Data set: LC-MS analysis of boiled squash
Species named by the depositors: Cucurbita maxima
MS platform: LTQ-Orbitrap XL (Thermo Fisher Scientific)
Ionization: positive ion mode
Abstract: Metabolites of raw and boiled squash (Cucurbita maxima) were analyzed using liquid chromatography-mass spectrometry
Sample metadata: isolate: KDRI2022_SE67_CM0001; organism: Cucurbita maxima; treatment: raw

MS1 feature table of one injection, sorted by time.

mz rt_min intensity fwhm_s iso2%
256.175 16.37 9.2e4 8 -
307.102 16.40 4.9e5 8 -
375.126 16.40 4.9e5 8 -
398.202 16.40 2.9e5 8 -
289.092 16.40 2.5e5 6 -
353.144 16.40 1.9e5 8 -
163.060 16.40 1.8e5 13 -
391.100 16.40 1.3e5 8 -
356.155 16.40 1.2e5 8 -
727.263 16.40 9.6e4 6 -
271.081 16.40 8.0e4 6 -
348.129 16.40 6.9e4 8 -
986.484 16.40 6.5e4 6 -
266.069 16.42 8.8e4 8 -
466.170 16.42 7.8e4 7 -
348.070 16.45 9.4e4 8 -
738.339 16.45 9.2e4 8 -
743.295 16.45 7.7e4 7 -
295.102 16.48 5.3e5 8 -
391.157 16.48 3.5e5 8 -
145.050 16.48 3.5e5 12 -
754.370 16.48 3.3e5 7 -
414.233 16.48 3.0e5 8 -
786.165 16.48 1.7e5 8 -
759.326 16.48 1.7e5 7 -
397.170 16.48 1.6e5 8 -
994.499 16.48 1.5e5 8 -
369.175 16.48 1.4e5 8 -
237.133 16.48 1.3e5 8 -
259.081 16.48 1.3e5 8 -
407.131 16.48 1.2e5 8 -
261.108 16.48 1.2e5 10 -
439.101 16.48 1.0e5 8 -
419.152 16.48 9.9e4 8 -
428.212 16.48 9.9e4 10 -
339.155 16.48 9.6e4 8 -
1147.758 16.48 9.1e4 132 -
204.065 16.48 9.1e4 8 -
977.449 16.48 8.9e4 8 -
212.051 16.48 7.5e4 8 -
1118.723 16.51 1.4e5 132 -
666.279 16.51 1.0e5 7 -
389.119 16.51 9.1e4 8 -
400.182 16.51 8.7e4 8 -
683.229 16.51 8.2e4 8 -
253.118 16.53 3.2e5 9 -
297.144 16.53 1.2e5 7 -
235.175 16.56 1.2e5 50 -
353.134 16.59 2.7e5 9 -
298.186 16.59 1.9e5 9 -
396.186 16.59 1.8e5 9 -
367.150 16.59 9.1e4 14 -
590.244 16.62 2.1e5 9 -
176.074 16.62 1.4e5 7 -
642.207 16.62 1.0e5 9 -
375.144 16.62 1.0e5 9 -
393.154 16.62 7.3e4 9 -
370.113 16.62 6.8e4 9 -
306.064 16.65 1.1e5 9 -
361.128 16.68 2.1e5 8 -
397.149 16.68 1.1e5 8 -
419.131 16.68 9.7e4 8 -
146.118 16.68 9.4e4 10 -
261.144 16.71 1.3e5 7 -
469.145 16.74 9.7e4 7 -
398.181 16.76 8.0e4 8 -
503.187 16.79 1.0e5 8 -
298.092 16.79 8.3e4 8 -
102.128 16.79 7.8e4 122 -
307.168 16.82 2.3e5 10 -
218.139 16.82 1.1e5 9 -
642.207 16.82 1.0e5 9 -
427.160 16.85 1.8e5 9 -
235.176 16.85 1.5e5 34 -
690.297 16.88 4.2e5 9 7
329.138 16.88 1.1e5 9 -
511.217 16.88 8.8e4 9 -
388.175 16.88 8.7e4 9 -
673.270 16.88 7.4e4 9 -
379.136 16.91 1.3e5 7 -
347.149 16.91 9.4e4 9 -
695.252 16.91 6.5e4 9 -
326.144 16.94 9.0e4 9 -
133.065 16.97 4.4e5 5 -
203.128 16.97 7.6e4 9 -
391.157 17.00 1.6e5 8 -
463.172 17.00 8.6e4 8 -
441.190 17.00 7.9e4 8 -
295.102 17.00 6.7e4 18 -
541.281 17.05 2.2e5 133 -
454.518 17.08 2.7e5 8 -
454.267 17.08 2.6e5 8 -
363.615 17.08 1.6e5 7 -
363.816 17.08 1.4e5 8 -
247.108 17.08 9.0e4 17 -
364.016 17.08 8.5e4 7 -
605.354 17.08 6.8e4 8 -
188.071 17.11 2.1e5 5 -
708.344 17.11 9.4e4 10 -
691.317 17.11 7.1e4 10 -
